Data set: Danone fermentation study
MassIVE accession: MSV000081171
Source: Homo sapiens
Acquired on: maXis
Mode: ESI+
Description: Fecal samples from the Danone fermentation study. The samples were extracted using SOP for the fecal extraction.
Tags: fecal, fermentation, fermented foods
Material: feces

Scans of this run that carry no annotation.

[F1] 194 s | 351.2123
vs > 50 %: 351.214
m 4–15 %: 349.158	148.079	333.206	293.134	166.086	333.170	291.165	319.161	341.105	349.219	231.158	273.160	201.121	175.069	167.095	183.117	320.173	335.269	334.172	349.080	301.141
w ≤ 4 %: 149.085	277.185	349.115	138.090	189.096	207.183

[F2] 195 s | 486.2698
vs > 50 %: 361.187	486.272
s 15–50 %: 362.192	89.061
m 4–15 %: 133.088	178.099	144.078	301.162	166.091	182.087	180.105	274.142	343.175	483.264	453.256	484.218	165.085	173.105	198.100	137.055	302.150	484.287	188.103	177.114	138.095	221.141	173.078	199.107

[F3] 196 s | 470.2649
vs > 50 %: 470.266	345.181
s 15–50 %: 344.175	468.252
m 4–15 %: 346.182	285.160	166.088	468.305	133.088	211.127	343.167	89.058	213.141	271.143	344.135	180.100	467.260	272.154
w ≤ 4 %: 225.138	467.231	182.094	261.112	270.136	214.146	286.154	345.134	226.147	269.125

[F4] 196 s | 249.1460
vs > 50 %: 249.146
s 15–50 %: 165.054	207.099	197.013
m 4–15 %: 198.875	186.207	209.052	153.056	203.094	204.117	192.086	137.019	155.084	99.082	163.023	208.113	159.053	161.096	179.000	189.090	191.768	214.058	231.136	188.097	191.107	102.058	189.129	222.026

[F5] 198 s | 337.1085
vs > 50 %: 337.105
m 4–15 %: 335.184
w ≤ 4 %: 243.113	285.121	335.114	285.073	303.135	224.110	282.180	257.123	321.184	164.068	150.066	187.114	284.123	297.116	229.119	230.104	290.058	304.143	225.116	330.715	256.122	229.068	151.101	292.135	162.134	298.073

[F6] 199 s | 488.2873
vs > 50 %: 196.109	488.287	474.359
s 15–50 %: 178.097	197.111
m 4–15 %: 180.104	184.107	486.260	128.070
w ≤ 4 %: 345.142	110.073	337.104	360.207	331.154	485.185	485.248	275.170	281.228	377.134	231.170	211.123	361.130	464.530	485.788	377.102	179.098	277.108	293.188

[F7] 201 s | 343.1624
vs > 50 %: 343.165	163.075
m 4–15 %: 105.033	181.051	157.132	86.096	164.078	153.094	225.115	179.108
w ≤ 4 %: 202.084	334.141	125.061	183.098	169.076	182.081	197.127	270.895	114.057	189.128	184.132	341.217	89.062	315.172	77.037	137.097	131.088	263.074

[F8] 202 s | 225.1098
vs > 50 %: 225.111
m 4–15 %: 207.146	209.115	97.068	179.104	165.077	99.085	166.119	209.151	177.027	158.032	181.068	179.071	182.075	165.128	191.076	211.046	121.023	163.040	165.026	161.045	166.091	132.042	155.990	139.072	171.058

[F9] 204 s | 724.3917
vs > 50 %: 724.387
s 15–50 %: 474.225	599.305	285.159
m 4–15 %: 600.315	345.182	307.131	722.372	475.225	456.209	379.180	319.104	365.190	305.185	599.237
w ≤ 4 %: 309.135	286.163	381.144	160.074	180.105	327.174	331.120	344.166	393.213	472.215	546.278	152.075	218.137

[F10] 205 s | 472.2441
vs > 50 %: 180.102
s 15–50 %: 472.245	303.170	347.161	181.105
m 4–15 %: 470.267	168.067	348.165	345.183
w ≤ 4 %: 304.175	124.078	293.185

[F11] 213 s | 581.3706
vs > 50 %: 581.374
s 15–50 %: 456.278	331.204	180.100	267.158	457.295
m 4–15 %: 579.346	149.060	579.282	261.084	205.089	214.137	166.089	578.319	573.198	259.112	365.135	561.219	493.713	466.241	563.278	397.162	406.460	231.119	255.146	354.166	213.093	265.113

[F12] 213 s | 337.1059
vs > 50 %: 337.105
m 4–15 %: 326.157
w ≤ 4 %: 335.183	166.046	189.094	302.219	270.755	240.104	102.055	126.091	296.099	304.157	145.115	307.679	195.153	83.084	164.070	210.014	120.981	152.074	160.040	243.876	304.217	321.235	169.032	171.115	238.125	247.087

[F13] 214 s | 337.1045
vs > 50 %: 337.105
m 4–15 %: 335.179
w ≤ 4 %: 326.657	326.098	335.245	210.111	335.218	326.156	319.206	85.069	178.121	194.078	233.085	224.034	319.117	183.051	223.169	232.125	233.185	110.059	113.969	124.072	219.108	281.253	122.093	187.035	318.180	279.160

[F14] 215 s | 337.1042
vs > 50 %: 337.105
w ≤ 4 %: 335.180	126.090	303.160	155.074	209.103	178.186	326.158	222.068	233.112	244.145	247.104	151.030	164.970	284.171	118.947	287.155	327.057	250.153	285.111	325.194	214.995	190.048	249.162	123.038	227.118	86.092	203.112

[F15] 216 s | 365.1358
vs > 50 %: 365.136
m 4–15 %: 240.125	195.098	220.099	303.187	161.101
w ≤ 4 %: 247.084	175.141	285.188	249.143	178.079	238.109	363.179	346.167	359.700	156.063	203.068	119.085	183.107	250.118	287.158	363.143	123.038	193.164	311.249	124.051	135.081	177.090

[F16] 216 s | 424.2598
vs > 50 %: 424.258
s 15–50 %: 299.177	114.067	126.091	206.079
m 4–15 %: 263.085	422.214	300.176	208.074	180.102	378.265	383.176	234.083	211.133	307.208	396.690	180.996	297.144	300.148	389.275	223.084	281.148	310.143	360.208	268.133	133.069	204.123	284.154

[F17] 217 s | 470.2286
vs > 50 %: 345.146
s 15–50 %: 470.228	346.149
m 4–15 %: 317.150	345.096	467.264	347.151
w ≤ 4 %: 284.130	468.306	361.274	467.308	227.122	181.100	285.122	180.102	213.140

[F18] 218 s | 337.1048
vs > 50 %: 337.105
s 15–50 %: 335.185
w ≤ 4 %: 335.154	222.155	335.225	283.147	320.186	314.166	210.115	283.183	293.185	137.092	263.824	191.111	85.061	182.081	177.069	181.981	236.098	126.088	326.162	178.120	217.145	259.108	302.898	329.710	146.110	89.062

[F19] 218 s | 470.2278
vs > 50 %: 345.144
s 15–50 %: 470.224	346.154
m 4–15 %: 171.118	213.135	327.134	211.124	301.258	145.099	467.272	126.088	431.283	227.176	159.117	255.118	296.225	299.159	180.104	147.116	240.129	83.085	147.085
w ≤ 4 %: 225.082	370.151	384.202	284.124	361.269	273.122

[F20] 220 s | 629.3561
vs > 50 %: 303.172	180.102
s 15–50 %: 209.079	304.170	627.350	611.343	609.331	627.240	302.155	307.166	502.268	335.190	612.346	229.093	289.158	489.207	345.131
m 4–15 %: 288.117	184.104	347.166	469.250	305.179	306.197	315.166	169.084	181.107	502.248	168.101

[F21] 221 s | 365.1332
vs > 50 %: 365.137
m 4–15 %: 180.103	363.208	240.120	165.090	363.183	329.179
w ≤ 4 %: 180.145	363.148	274.116	356.196	128.015	171.104	241.121	281.071	130.058	193.064	239.118	249.082	263.102	143.108	177.118	208.140	216.048	260.152	200.061	203.104	245.062

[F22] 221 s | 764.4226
vs > 50 %: 460.244	180.102
s 15–50 %: 764.419	461.248
m 4–15 %: 181.104	303.171	305.184	762.411	168.067	761.408	427.237	168.109
w ≤ 4 %: 336.166	447.233	150.091	227.140	462.252	481.279	293.194	437.228	169.070	201.048	289.148	149.057	492.268	701.303	183.115	149.094

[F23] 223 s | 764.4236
vs > 50 %: 180.102	460.244
s 15–50 %: 764.423	461.248
m 4–15 %: 168.066	181.106	462.248	168.103	305.182	335.156	333.144	430.333	182.114
w ≤ 4 %: 762.409	303.173	464.260	320.140	448.341	211.147	332.106	138.092	679.016	121.085	261.127	128.072	463.254	503.268	317.153

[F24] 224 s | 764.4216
vs > 50 %: 180.102	460.246
s 15–50 %: 764.420	461.246
m 4–15 %: 168.103	181.104	335.159	305.188	333.143	126.094
w ≤ 4 %: 168.063	462.253	150.092	166.089	344.174	120.081	365.156	761.388	162.092	293.177	294.197	461.183	303.179	306.184	458.229	233.169	348.185

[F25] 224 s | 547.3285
vs > 50 %: 547.332	298.166	337.106
s 15–50 %: 422.246	272.151	180.105	299.173	338.106	545.319
m 4–15 %: 531.299	225.140	224.128	297.159	423.265	349.133	421.243	181.099	233.076	406.316	475.274	271.142	544.240	151.039	213.149	273.151	388.168	194.039	335.146

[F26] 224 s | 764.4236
vs > 50 %: 180.102	460.244
s 15–50 %: 764.422	461.245	168.065
m 4–15 %: 181.107	333.146	303.173	126.091	168.102	335.158	462.250	305.184
w ≤ 4 %: 306.189	293.189	332.181	458.226	633.297	166.089	435.230	762.402	761.439	120.082	169.071	762.673	761.393	470.264	459.226

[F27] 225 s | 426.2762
vs > 50 %: 426.276	301.194
m 4–15 %: 197.106	209.087	302.195	122.095	300.179	424.269	293.183	199.094	407.244	206.122	180.102	188.130	227.155	272.155	210.136	424.190	213.140	171.121	161.067	99.044	294.241	151.103	96.045	226.146	355.211	388.254

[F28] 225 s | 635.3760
vs > 50 %: 329.181
s 15–50 %: 180.102	633.327	330.182	468.243	633.273	619.328	321.166
m 4–15 %: 365.137	323.183	621.310	632.419	315.161	168.102	292.104	180.063	480.209	418.418	285.161	133.845	192.113	307.164	420.243	258.148	630.539	139.093	388.195	148.078

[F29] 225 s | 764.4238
vs > 50 %: 460.244	180.102	764.423
s 15–50 %: 461.248
m 4–15 %: 168.065	181.105	305.184	462.254	303.169	168.101	762.403
w ≤ 4 %: 333.143	622.341	126.090	335.159	169.072	461.201	182.106	169.104	761.402

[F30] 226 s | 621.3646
vs > 50 %: 621.366
s 15–50 %: 496.282	371.195
m 4–15 %: 369.180	619.341	497.288	495.274	180.101	372.199	370.188	298.164	204.100	309.170	353.192
w ≤ 4 %: 337.104	311.177	598.724	178.087	312.180	166.084	204.069	239.119	301.116	496.121	126.093	307.150	256.134	575.285

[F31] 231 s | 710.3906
vs > 50 %: 710.391
s 15–50 %: 460.225	585.305	365.132
m 4–15 %: 586.308	461.225	708.370	459.216	188.111	294.131	707.392	663.354	223.130	303.173	305.183	355.173	387.192	422.210	611.354	386.184	498.237	293.131	511.168	313.144	708.310	698.831
w ≤ 4 %: 213.125	275.119

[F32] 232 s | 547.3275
vs > 50 %: 299.175	547.331
s 15–50 %: 337.107	300.182	126.092
m 4–15 %: 301.183	225.139	233.078	239.158	423.246	338.106	298.165	210.116	219.125	300.023	422.243	252.168	405.245	138.079	533.307	281.167	287.160	168.102	302.195	150.094	545.245	531.305	240.218

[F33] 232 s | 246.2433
vs > 50 %: 246.244
s 15–50 %: 228.237
m 4–15 %: 93.069	153.939	171.085	190.116	207.044	215.004	88.078	125.096	173.117	95.047	179.035	133.063	190.072	217.069	227.033	229.138

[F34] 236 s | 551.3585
vs > 50 %: 551.358	549.345	300.182	301.191	426.275	299.176
s 15–50 %: 427.281	425.267
m 4–15 %: 302.193	424.262	227.156	225.136	241.170	271.142	272.153	261.109	285.163	226.143	428.283
w ≤ 4 %: 197.108	166.088	126.090	212.129	136.113	240.164	122.093	303.199	198.113

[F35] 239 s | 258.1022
vs > 50 %: 258.100	163.074	197.014	164.080	179.003
s 15–50 %: 215.019	105.031	206.088	160.995	118.092	117.088
m 4–15 %: 139.076	231.151	117.000	148.043	198.230	226.866	145.104	198.189	145.069	218.066	165.080	209.062	186.062	213.092	216.031	217.027	239.127

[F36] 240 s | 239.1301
vs > 50 %: 163.076
s 15–50 %: 105.033
m 4–15 %: 164.078	117.093
w ≤ 4 %: 239.133	123.042	99.080

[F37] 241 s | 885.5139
vs > 50 %: 885.512
s 15–50 %: 343.164	760.431	635.345	883.496	344.169
m 4–15 %: 510.262	466.235	509.248	761.430	596.354	591.315	881.477	508.248	469.249	345.185	468.243	180.106	758.408	636.345	490.348	595.349	470.263	617.337	467.243	882.486	464.217
w ≤ 4 %: 590.302

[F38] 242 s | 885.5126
vs > 50 %: 885.513
s 15–50 %: 343.165	760.427	635.343	883.496
m 4–15 %: 636.353	761.427	468.248	344.170	510.261	633.324	509.250	466.241	508.243	762.434
w ≤ 4 %: 758.397	469.252	759.424	561.312	591.305	883.412	283.147	882.481	492.237	589.304	325.155	166.086	596.347

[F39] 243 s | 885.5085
vs > 50 %: 885.512
s 15–50 %: 343.165	883.499	468.254	760.432
m 4–15 %: 635.345	593.333	510.263	761.437	469.256	180.103	344.165	881.485	466.231	633.336	636.351
w ≤ 4 %: 594.346	509.252	591.319	758.417	508.244	882.492	303.173	283.150	561.302	759.422	592.323	456.242

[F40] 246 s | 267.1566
vs > 50 %: 267.157
m 4–15 %: 189.061	139.039	234.106	151.003	179.140	248.195	165.124	241.114	132.088	182.098	184.133	198.106	154.092	220.138	221.915	167.104	175.112	207.100	225.046	152.102	178.123	152.998	199.008	239.089	249.185	121.061	122.072

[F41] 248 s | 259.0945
vs > 50 %: 259.096
m 4–15 %: 247.148	155.114	230.136	107.075	200.169
w ≤ 4 %: 155.061	197.086	217.082	238.141	245.076	96.078	137.069	237.100	193.089	196.091	171.069	123.046	132.088	223.167	141.088	177.090	235.104	241.127	163.107

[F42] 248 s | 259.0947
vs > 50 %: 259.095
w ≤ 4 %: 84.089	205.107	247.095	192.071	93.073	141.097	209.008	136.028	125.098	173.052	221.098	97.092	120.079	164.081	123.117	157.103	229.035	167.004	134.942	237.097	229.068	244.107	105.030	125.059	165.985	171.977	145.106

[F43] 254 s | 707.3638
vs > 50 %: 707.367	365.139
s 15–50 %: 366.140	582.280	705.369	397.170	367.163	278.188	290.103
m 4–15 %: 293.198	324.150	339.120	568.260	106.071	160.078	266.051	393.177	395.245	365.082	439.188	619.475	443.180	149.058	393.141	279.115	391.216	536.272	325.153

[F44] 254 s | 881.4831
vs > 50 %: 881.483	343.165
s 15–50 %: 595.347	758.410	631.319	180.100	344.169	756.398	466.233	468.250	757.395
m 4–15 %: 470.266	593.338	596.350	760.426	345.180	632.319	455.229	464.222	467.238	299.144	269.128	591.311	879.472	879.335	303.173	247.137	327.175

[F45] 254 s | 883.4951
vs > 50 %: 883.495	343.168	881.484
s 15–50 %: 468.249	595.352	466.239	756.400	758.403	344.171	180.103	593.343	464.215
m 4–15 %: 759.423	346.186	632.324	303.165	591.322	880.466	469.254	456.221	465.221	470.265	455.231	207.114	301.155	299.139	456.278	631.314

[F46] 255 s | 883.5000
vs > 50 %: 883.496	881.492
s 15–50 %: 343.166	466.235	468.243	758.413	759.422	454.240	880.504	303.171	590.352	508.248	757.401	593.337	449.216	760.406	631.316	467.237	881.368	591.321	633.322	678.332
m 4–15 %: 340.194	441.235	245.156	344.188	421.180	595.346

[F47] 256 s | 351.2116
vs > 50 %: 351.215
s 15–50 %: 349.201
m 4–15 %: 229.074	333.207	291.185	319.187	295.227	335.051	335.206	349.413	175.152	184.099	212.142	273.194	105.036	187.072	135.074	163.013	99.047	241.137	262.985	330.117	123.046	227.183	317.728	175.081	219.103	286.140

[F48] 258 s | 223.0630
vs > 50 %: 223.065
s 15–50 %: 209.015	207.033	212.089	213.097	192.116	99.080	105.031	184.963	99.044	201.084
m 4–15 %: 134.098	174.973	180.111	196.975	179.006	191.004	207.135

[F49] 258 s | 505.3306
vs > 50 %: 505.335
m 4–15 %: 503.287	227.128	503.248	453.210	253.061	267.154	143.088	233.073	478.993	471.260	502.337	490.330	214.123	502.286	173.137	488.301	161.138	337.170	437.240	143.117	303.159	215.137	301.154	255.155	407.294
w ≤ 4 %: 304.117	472.249

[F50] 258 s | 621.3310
vs > 50 %: 589.303
s 15–50 %: 465.227	464.215	590.302	346.193	466.234	299.137
m 4–15 %: 180.102	333.180	619.336	334.187	591.318	618.324	337.112	301.151	348.201	173.106	192.093	347.193	168.107	220.143	245.128	300.148	331.160	500.241	421.235	619.394	332.168

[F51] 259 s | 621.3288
vs > 50 %: 589.301
s 15–50 %: 465.227	464.218	590.303	619.380	421.236
m 4–15 %: 333.181	346.191	406.208	299.131	337.100	307.164	618.360	126.090	466.231	591.293	301.156	300.142	180.105	619.305	303.151	365.134	227.128	315.174	379.187	334.189	252.116	347.194
